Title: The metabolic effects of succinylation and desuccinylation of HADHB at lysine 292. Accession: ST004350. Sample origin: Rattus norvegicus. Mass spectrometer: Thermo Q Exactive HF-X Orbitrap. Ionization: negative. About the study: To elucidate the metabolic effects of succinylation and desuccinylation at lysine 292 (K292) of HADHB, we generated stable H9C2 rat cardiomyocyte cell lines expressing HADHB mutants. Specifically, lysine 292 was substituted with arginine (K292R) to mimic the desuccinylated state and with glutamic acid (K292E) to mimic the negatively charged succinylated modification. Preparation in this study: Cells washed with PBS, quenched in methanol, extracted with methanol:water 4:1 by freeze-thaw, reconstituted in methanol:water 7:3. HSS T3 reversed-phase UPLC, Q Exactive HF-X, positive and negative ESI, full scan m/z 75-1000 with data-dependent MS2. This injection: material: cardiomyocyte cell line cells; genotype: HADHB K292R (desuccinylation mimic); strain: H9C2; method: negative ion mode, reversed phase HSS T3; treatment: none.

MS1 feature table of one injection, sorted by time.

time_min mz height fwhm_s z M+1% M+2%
6.93 279.2322 5.2e5 13 - - -
6.93 157.0607 4.0e5 3 - - -
6.94 619.2857 3.3e6 13 - - -
6.94 433.0646 2.1e6 7 - - -
6.94 325.3111 1.6e6 10 - - -
6.94 211.1701 1.0e6 17 - - -
6.94 337.1319 6.1e5 9 - - -
6.94 659.0388 4.7e5 14 - - -
6.94 602.0507 4.3e5 22 - - -
6.95 279.0909 2.7e6 3 - - -
6.95 307.1229 1.8e6 4 - - -
6.95 197.0198 6.0e5 16 - - -
6.97 330.2642 5.2e6 4 - - -
6.97 92.0242 2.3e6 6 - - -
6.97 180.9889 2.3e6 54 - - -
6.97 133.0507 2.3e6 4 - - -
6.97 133.0130 1.6e6 17 - - -
6.97 510.9978 1.3e6 11 1 51 -
6.97 473.3137 1.1e6 7 - - -
6.97 409.0222 1.0e6 7 - - -
6.97 149.0458 1.0e6 7 - - -
6.97 411.0193 8.9e5 4 - - -
6.97 499.3338 7.7e5 5 - - -
6.97 291.1608 7.1e5 16 - - -
6.97 558.2984 7.0e5 11 - - -
6.97 96.0081 7.0e5 16 - - -
6.97 86.0237 6.6e5 7 - - -
6.97 109.0697 6.2e5 4 - - -
6.97 136.8974 5.9e5 9 - - -
6.97 114.0186 5.2e5 14 - - -
6.98 309.2787 5.0e6 9 1 23 -
6.98 774.5457 4.6e6 22 1 41 -
6.98 420.1406 4.3e6 4 1 27 31
6.98 117.0183 4.2e6 9 - - -
6.98 99.9246 3.0e6 13 - - -
6.98 277.1446 2.9e6 4 - - -
6.98 174.0144 2.6e6 8 - - -
6.98 771.5215 2.6e6 8 - - -
6.98 776.5617 2.1e6 13 1 54 -
6.98 487.2900 2.1e6 32 - - -
6.98 166.0170 2.0e6 8 - - -
6.98 769.5009 1.8e6 7 - - -
6.98 284.2233 1.5e6 4 - - -
6.98 698.5154 1.4e6 5 - - -
6.98 463.2832 1.4e6 4 - - -
6.98 409.3113 1.3e6 8 - - -
6.98 544.2655 1.1e6 13 - - -
6.98 620.2877 1.1e6 12 - - -
6.98 760.5295 1.1e6 4 - - -
6.98 341.2695 1.1e6 7 - - -
6.98 738.5148 1.1e6 6 - - -
6.98 355.2840 1.1e6 8 - - -
6.98 734.5130 1.1e6 7 1 54 -
6.98 188.9509 9.4e5 28 - - -
6.98 116.9371 9.4e5 5 - - -
6.98 144.9906 8.9e5 28 - - -
6.98 84.9896 8.7e5 14 - - -
6.98 765.5301 8.4e5 7 - - -
6.98 388.1544 8.3e5 5 - - -
6.98 190.9476 8.0e5 12 - - -
6.98 444.1825 7.9e5 4 - - -
6.98 287.2232 7.6e5 9 - - -
6.98 333.2386 7.3e5 3 - - -
6.98 377.1735 7.2e5 9 - - -
6.98 817.5023 7.2e5 13 - - -
6.98 509.3521 6.9e5 4 - - -
6.98 409.2715 6.8e5 10 - - -
6.98 109.0831 6.7e5 7 - - -
6.98 406.3100 6.3e5 3 - - -
6.98 227.1643 6.1e5 4 - - -
6.98 464.2780 6.1e5 7 - - -
6.98 470.2954 6.0e5 6 - - -
6.98 140.9931 5.9e5 5 - - -
6.98 339.1991 5.6e5 11 - - -
6.98 510.2913 5.3e5 5 - - -
6.98 321.2799 5.2e5 14 - - -
6.99 745.5014 4.1e6 6 - - -
6.99 772.5248 4.0e6 7 1 49 -
6.99 766.5408 3.9e6 10 1 43 15
6.99 314.2515 3.7e6 15 - - -
6.99 819.5146 3.7e6 10 1 48 -
6.99 720.4943 3.2e6 6 1 50 -
6.99 94.9798 2.9e6 13 - - -
6.99 771.5132 2.7e6 20 - - -
6.99 280.9830 2.4e6 59 - - -
6.99 736.5270 2.3e6 4 - - -
6.99 107.9845 2.3e6 7 - - -
6.99 795.5222 2.2e6 7 1 57 37
6.99 511.3021 2.2e6 5 - - -
6.99 821.5320 1.8e6 8 1 59 -
6.99 444.3154 1.7e6 7 1 31 -
6.99 725.5351 1.6e6 10 - - -
6.99 390.2675 1.5e6 16 - - -
6.99 112.9362 1.5e6 7 - - -
6.99 585.3114 1.5e6 12 - - -
6.99 333.2190 1.5e6 4 - - -
6.99 551.2983 1.3e6 4 - - -
6.99 221.0816 1.2e6 11 - - -
6.99 356.2636 1.1e6 10 - - -
6.99 334.2044 1.1e6 7 - - -
6.99 179.0341 9.5e5 22 - - -
6.99 672.4910 9.5e5 4 - - -
6.99 230.9858 8.9e5 34 - - -
6.99 714.5115 8.8e5 6 - - -
6.99 688.4875 8.8e5 7 - - -
6.99 617.0827 8.7e5 7 - - -
6.99 740.5227 8.1e5 16 - - -
6.99 537.2659 7.6e5 7 - - -
6.99 79.9564 7.1e5 10 - - -
6.99 475.3638 7.0e5 5 - - -
6.99 137.0345 6.8e5 30 - - -
6.99 377.2010 6.7e5 7 - - -
6.99 109.9819 6.5e5 10 - - -
6.99 275.1673 6.3e5 17 - - -
6.99 138.9696 5.6e5 13 - - -
6.99 435.2866 5.5e5 6 - - -
6.99 174.0400 5.4e5 5 - - -
6.99 80.2793 5.2e5 3 - - -
6.99 130.9916 4.9e5 16 - - -
6.99 112.0029 4.8e5 16 - - -
6.99 159.0291 4.7e5 10 - - -
6.99 379.2152 4.4e5 8 - - -
6.99 75.0078 4.2e5 10 - - -
6.99 239.1647 4.1e5 5 - - -
7.00 299.2218 2.1e6 5 - - -
7.00 795.5118 2.1e6 17 1 60 -
7.00 98.0237 1.9e6 28 - - -
7.00 793.5005 1.8e6 8 1 39 -
7.00 309.1528 1.6e6 6 - - -
7.00 411.1503 1.2e6 6 - - -
7.00 316.9351 1.1e6 26 - - -
7.00 100.0030 1.1e6 7 - - -
7.00 112.9982 9.6e5 6 - - -
7.00 407.2547 9.4e5 9 - - -
7.00 719.4889 8.3e5 5 - - -
7.00 700.5316 8.3e5 16 - - -
7.00 687.4802 7.4e5 8 - - -
7.00 173.0815 7.2e5 13 - - -
7.00 83.0002 6.9e5 9 - - -
7.00 361.2020 6.9e5 8 - - -
7.00 237.0911 6.8e5 5 - - -
7.00 353.1791 6.5e5 7 - - -
7.00 406.2551 6.1e5 14 - - -
7.00 333.1185 5.7e5 10 - - -
7.00 111.0075 4.8e5 11 - - -
7.00 125.0234 4.3e5 7 - - -
7.01 106.9796 5.0e6 72 - - -
7.01 372.3025 4.6e6 5 1 25 39
7.01 132.8993 4.5e6 10 - - -
7.01 244.9843 3.9e6 68 - - -
7.01 235.1695 3.6e6 5 1 20 -
7.01 129.0184 3.5e6 31 - - -
7.01 327.2536 3.4e6 5 - - -
7.01 137.8909 3.4e6 10 - - -
7.01 432.2776 2.4e6 6 1 36 -
7.01 103.0024 2.3e6 15 - - -
7.01 482.3054 2.3e6 16 1 25 -
7.01 527.0276 2.3e6 10 1 46 29
7.01 345.1495 1.9e6 4 - - -
7.01 160.9363 1.5e6 16 - - -
7.01 351.1848 1.4e6 12 - - -
7.01 348.8995 1.3e6 25 - - -
7.01 474.3609 1.2e6 9 - - -
7.01 418.2985 1.2e6 6 - - -
7.01 285.1161 1.1e6 16 - - -
7.01 834.5385 1.1e6 10 - - -
7.01 481.2554 1.1e6 10 - - -
7.01 223.1697 1.1e6 7 - - -
7.01 136.9634 1.0e6 10 - - -
7.01 353.2687 9.4e5 11 - - -
7.01 331.2042 9.3e5 8 - - -
7.01 138.8889 9.3e5 6 - - -
7.01 466.2952 9.2e5 5 - - -
7.01 139.9436 9.1e5 14 - - -
7.01 357.0771 8.8e5 15 - - -
7.01 446.3309 7.0e5 7 - - -
7.01 137.9857 6.8e5 10 - - -
7.01 305.1768 6.8e5 7 - - -
7.01 84.0110 5.7e5 16 - - -
7.01 357.3006 5.2e5 9 - - -
7.01 158.0812 5.2e5 10 - - -
7.01 118.9172 5.0e5 7 - - -
7.03 243.1952 2.3e6 6 - - -
7.03 115.0025 1.8e6 25 - - -
7.03 314.9382 1.3e6 23 - - -
7.03 352.8933 9.9e5 15 - - -
7.03 251.1111 6.1e5 8 - - -
7.03 141.9228 5.2e5 12 - - -
7.03 294.9817 5.1e5 28 - - -
7.03 118.3196 4.2e5 11 - - -
7.04 167.0368 4.0e6 4 - - -
7.04 156.9435 3.2e6 16 - - -
7.04 225.0616 2.8e6 4 - - -
7.04 350.8963 1.8e6 26 - - -
7.04 137.0233 1.3e6 31 - - -
7.04 423.0730 1.2e6 3 - - -
7.04 160.9421 8.4e5 7 - - -
7.04 150.0078 8.3e5 4 - - -
7.04 435.0011 5.0e5 20 - - -
7.04 848.4528 4.7e5 14 - - -
7.04 144.1098 3.5e5 5 - - -
7.05 166.0394 4.7e6 4 1 9 -
7.05 475.2873 1.9e6 19 - - -
7.05 183.0038 1.6e6 61 - - -
7.05 94.0036 6.6e5 10 - - -
7.05 387.0964 6.4e5 3 - - -
7.05 510.0192 4.4e5 29 - - -
7.06 205.1594 2.1e6 4 - - -
7.06 135.9696 2.0e6 23 - - -
7.06 363.2217 1.4e6 15 - - -
7.06 99.0078 1.0e6 20 - - -
7.06 311.2588 9.5e5 7 - - -
7.06 689.1183 5.3e5 6 - - -
7.06 360.2201 5.3e5 12 - - -
7.06 114.9483 5.2e5 14 - - -
7.06 93.0002 4.6e5 7 - - -
7.08 257.2112 1.7e6 13 - - -
7.08 743.1907 7.8e5 7 1 55 -
7.08 433.0742 6.6e5 7 - - -
7.08 251.1294 4.8e5 4 - - -
7.08 139.0025 4.4e5 20 - - -
7.08 369.3015 4.3e5 6 - - -
7.09 201.9563 7.3e5 12 - - -
7.09 306.9072 3.8e5 8 - - -
7.09 126.0599 3.4e5 7 - - -
7.10 127.0174 7.4e5 22 - - -
7.10 276.1607 6.6e5 3 - - -
7.10 691.1034 6.1e5 12 - - -
7.10 307.1579 5.5e5 9 - - -
7.10 792.5562 5.2e5 22 - - -
7.10 182.0087 4.9e5 17 - - -
7.10 123.0078 4.7e5 6 - - -
7.10 457.2503 4.0e5 7 - - -
7.10 743.5498 3.4e5 13 - - -
7.11 263.1646 3.9e6 5 - - -
7.11 337.1425 2.0e6 4 - - -
7.11 313.1416 1.5e6 4 - - -
7.11 361.3111 9.6e5 6 - - -
7.11 505.0483 7.8e5 9 - - -
7.11 339.1408 7.5e5 4 - - -
7.11 85.0032 6.1e5 13 - - -
7.11 282.9948 5.9e5 14 - - -
7.11 367.2832 5.6e5 4 - - -
7.11 546.2953 5.6e5 14 - - -
7.11 413.0350 5.3e5 10 - - -
7.11 162.9815 4.5e5 7 - - -
7.11 221.1029 4.1e5 10 - - -
7.11 381.1403 4.1e5 6 - - -
7.11 239.0736 3.5e5 4 - - -
7.13 118.0397 4.9e6 4 - - -
7.13 120.0558 4.5e6 3 - - -
7.13 92.0242 4.5e6 3 - - -
7.13 90.0085 4.3e6 4 - - -
7.13 109.0395 4.2e6 3 - - -
7.13 172.0619 4.1e6 6 - - -
7.13 171.0664 3.7e6 3 - - -
7.13 132.0555 3.3e6 7 - - -
7.13 116.0241 3.3e6 4 - - -
7.13 121.0507 3.2e6 4 - - -
7.13 134.0348 3.0e6 3 - - -
7.13 159.0668 2.9e6 3 - - -
7.13 147.0666 2.9e6 7 - - -
7.13 163.0614 2.8e6 9 - - -
7.13 213.0888 2.4e6 8 - - -
7.13 124.0505 2.2e6 8 - - -
7.13 148.0509 1.5e6 14 - - -
7.13 158.0464 1.4e6 9 - - -
7.13 205.0727 1.4e6 7 - - -
7.13 143.0342 1.4e6 19 - - -
7.13 173.0458 1.0e6 5 - - -
7.13 155.0346 9.9e5 6 - - -
7.13 93.0082 8.3e5 9 - - -
7.13 182.0462 7.3e5 11 - - -
7.13 408.9469 6.5e5 5 - - -
7.13 185.0816 5.6e5 14 - - -
7.13 585.0161 4.5e5 7 - - -
7.13 140.9819 3.9e5 11 - - -
7.13 253.1805 3.7e5 4 - - -
7.13 101.9821 3.4e5 15 - - -
7.14 443.2939 1.8e6 14 - - -
7.14 328.2567 7.7e5 10 - - -
7.14 406.9482 6.6e5 9 - - -
7.14 669.1709 6.4e5 4 - - -
7.14 372.9869 6.1e5 7 - - -
7.14 445.3521 6.1e5 5 - - -
7.14 235.1335 5.7e5 3 - - -
7.14 127.0027 4.2e5 14 - - -
7.14 348.9227 3.8e5 4 - - -
7.14 431.0972 3.8e5 12 - - -
7.14 335.2954 3.7e5 8 - - -
7.14 374.9852 3.5e5 4 - - -
7.15 463.2820 1.4e6 18 - - -
7.15 528.2696 9.3e5 22 - - -
7.15 335.2360 6.2e5 4 - - -
7.15 345.2429 5.9e5 3 - - -
7.15 411.0398 4.5e5 10 - - -
7.16 271.2091 2.7e6 7 1 22 -
7.16 319.1942 2.6e6 20 - - -
7.16 426.3243 1.9e6 5 - - -
7.16 573.0875 1.3e6 4 - - -
7.16 555.2730 7.7e5 11 - - -
7.16 342.2670 5.7e5 8 - - -
7.16 767.5350 5.4e5 6 - - -
7.16 492.3468 4.0e5 3 - - -
7.16 531.2737 3.6e5 7 - - -
7.16 737.5355 3.4e5 16 - - -
7.16 77.7913 3.4e5 10 - - -
7.18 760.6425 3.0e6 3 - - -
7.18 425.3198 2.6e6 4 - - -
7.18 415.2923 2.5e6 4 - - -
7.18 759.6410 2.5e6 3 - - -
7.18 416.2985 1.8e6 3 - - -
7.18 348.2198 9.4e5 10 - - -
7.18 378.3083 8.5e5 4 - - -
7.18 762.6500 7.8e5 3 - - -
7.18 450.2996 7.4e5 8 - - -
7.18 491.3422 7.3e5 3 - - -
7.18 507.2729 6.4e5 18 - - -
7.18 797.5258 6.3e5 11 - - -
7.18 719.4890 4.1e5 8 - - -
7.18 271.1929 4.1e5 9 - - -
7.18 752.5436 4.0e5 17 - - -
7.18 94.8278 3.6e5 3 - - -
7.19 297.2793 3.4e6 6 1 23 -
7.19 157.0509 2.7e6 3 - - -
7.19 225.1848 2.3e6 6 1 19 -
7.19 241.0379 4.5e5 5 - - -
7.20 431.1504 4.2e6 14 1 32 -
7.20 281.1215 2.0e6 5 - - -
7.20 320.1975 5.2e5 16 - - -
7.20 701.5279 4.3e5 5 - - -
7.22 572.4811 5.0e6 10 1 41 37
7.22 599.4976 1.1e6 10 - - -
7.22 333.2200 9.5e5 5 - - -
7.22 398.9175 6.4e5 13 - - -
7.22 337.1319 6.0e5 3 - - -
7.22 394.9229 3.6e5 7 - - -
7.23 167.0705 7.4e5 4 - - -
7.23 361.2595 6.3e5 6 - - -
7.23 760.5296 4.8e5 9 - - -
7.23 400.9132 3.5e5 8 - - -
7.24 213.1858 4.7e6 16 - - -
7.24 699.4772 2.1e6 3 - - -
7.24 579.2561 1.1e6 4 - - -
7.24 581.2520 5.5e5 4 - - -
7.25 214.1903 1.5e6 4 - - -
7.25 275.2185 4.5e5 6 - - -
7.27 483.2740 1.8e6 29 1 31 -
7.27 323.2954 9.6e5 5 - - -
7.27 321.1740 9.1e5 9 - - -
7.27 369.3008 6.4e5 3 - - -
7.27 483.0401 5.9e5 8 - - -
7.27 241.1803 4.4e5 9 - - -
7.27 430.8812 4.0e5 14 - - -
7.28 271.2282 5.0e6 5 1 22 -
7.28 421.2247 3.4e6 9 1 24 11
7.28 84.0082 3.3e6 14 - - -
7.28 381.1961 1.7e6 3 1 29 -
7.28 311.2589 1.5e6 22 - - -
7.28 417.1704 1.1e6 3 - - -
7.28 420.9649 8.8e5 10 - - -
7.28 356.2820 8.6e5 4 - - -
7.28 536.5050 8.4e5 15 1 44 -
7.28 313.2745 7.8e5 8 - - -
7.28 363.1841 7.3e5 3 - - -
7.28 433.1474 5.2e5 10 - - -
7.28 267.1958 4.3e5 8 - - -
7.28 323.1347 4.2e5 9 - - -
7.28 411.1503 3.6e5 8 - - -
7.28 343.2480 3.4e5 16 - - -
7.29 596.5231 1.6e6 11 1 42 -
7.29 396.9198 6.1e5 13 - - -
7.29 387.0024 5.3e5 9 - - -
7.29 376.0343 4.8e5 20 - - -
7.29 409.3108 4.0e5 3 - - -
7.29 388.9999 3.6e5 9 - - -
7.30 397.2251 1.9e6 10 1 23 -
7.30 669.1719 1.2e6 5 1 65 44
7.30 432.8774 6.0e5 13 - - -
7.30 418.9682 5.0e5 11 - - -
7.30 187.0610 3.7e5 12 - - -
7.32 313.2372 4.2e6 5 - - -
7.32 422.9610 7.2e5 8 - - -
7.32 401.0189 3.5e5 7 - - -
7.33 447.0641 4.8e6 8 - - -
7.33 525.0515 2.2e6 15 1 38 -
7.33 448.0620 1.9e6 10 - - -
7.33 277.1818 1.9e6 5 - - -
7.33 393.3352 1.1e6 5 - - -
7.33 509.0188 1.0e6 35 - - -
7.33 443.2480 9.2e5 8 1 43 -
7.33 187.0963 7.8e5 7 - - -
7.33 507.0825 6.4e5 6 1 44 -
7.33 738.5041 4.7e5 14 - - -
7.33 410.9365 4.4e5 6 - - -
7.33 360.9437 4.4e5 6 - - -
7.33 816.5746 3.6e5 7 - - -
7.33 444.8969 3.6e5 8 - - -
7.34 437.2899 5.3e6 4 1 28 -
7.34 465.3036 4.1e6 17 1 29 11
